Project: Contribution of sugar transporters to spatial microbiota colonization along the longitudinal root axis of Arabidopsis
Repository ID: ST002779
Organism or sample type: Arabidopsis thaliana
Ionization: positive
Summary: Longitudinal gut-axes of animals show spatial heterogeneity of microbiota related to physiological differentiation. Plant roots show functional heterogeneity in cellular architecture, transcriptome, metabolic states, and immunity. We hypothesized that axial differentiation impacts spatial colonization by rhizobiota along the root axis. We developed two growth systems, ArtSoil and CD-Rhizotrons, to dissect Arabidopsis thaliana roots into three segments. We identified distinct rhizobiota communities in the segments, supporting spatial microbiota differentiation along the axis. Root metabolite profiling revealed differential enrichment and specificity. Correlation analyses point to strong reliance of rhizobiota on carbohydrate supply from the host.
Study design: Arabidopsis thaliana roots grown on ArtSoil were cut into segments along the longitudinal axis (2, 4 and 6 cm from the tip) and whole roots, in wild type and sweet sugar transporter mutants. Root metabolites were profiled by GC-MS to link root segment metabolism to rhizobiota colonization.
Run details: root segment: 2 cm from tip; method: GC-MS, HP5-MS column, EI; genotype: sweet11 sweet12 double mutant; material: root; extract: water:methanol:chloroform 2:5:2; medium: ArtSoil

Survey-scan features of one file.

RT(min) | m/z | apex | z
16.44 | 319.1 | 1.6e4 | 1
16.44 | 103.0 | 6.8e3 | -
16.44 | 218.0 | 2.0e3 | -
16.44 | 83.0 | 2.0e3 | -
16.44 | 89.0 | 1.9e3 | -
16.44 | 327.3 | 1.2e4 | 1
16.44 | 157.0 | 2.4e3 | -
16.48 | 290.1 | 5.1e3 | -
16.48 | 305.1 | 2.0e3 | -
16.48 | 292.0 | 2.1e3 | -
16.50 | 301.1 | 2.3e3 | -
16.50 | 202.0 | 2.1e3 | -
16.50 | 316.1 | 5.3e3 | 1
16.55 | 204.0 | 3.3e3 | -
16.59 | 97.0 | 3.1e3 | -
16.59 | 155.0 | 2.8e3 | -
16.59 | 229.1 | 2.1e3 | -
16.59 | 111.0 | 2.0e3 | -
16.60 | 157.1 | 6.6e3 | 1
16.60 | 139.0 | 3.1e3 | -
16.64 | 205.1 | 3.3e3 | 1
16.64 | 319.1 | 5.2e3 | -
16.65 | 257.2 | 3.3e3 | 1
16.68 | 221.0 | 6.2e3 | 1
16.68 | 295.0 | 3.4e3 | 1
16.68 | 369.1 | 2.3e3 | 1
16.69 | 135.0 | 2.0e3 | -
16.69 | 97.1 | 4.5e3 | -
16.69 | 231.0 | 1.9e3 | -
16.70 | 157.1 | 9.9e3 | 1
16.70 | 126.0 | 7.1e3 | -
16.70 | 139.1 | 4.7e3 | 1
16.70 | 155.1 | 4.4e3 | -
16.70 | 111.0 | 4.0e3 | -
16.70 | 83.1 | 3.1e3 | -
16.70 | 229.1 | 3.4e3 | -
16.70 | 88.0 | 2.9e3 | -
16.70 | 101.0 | 2.8e3 | -
16.70 | 143.0 | 2.3e3 | -
16.70 | 247.1 | 1.9e3 | 1
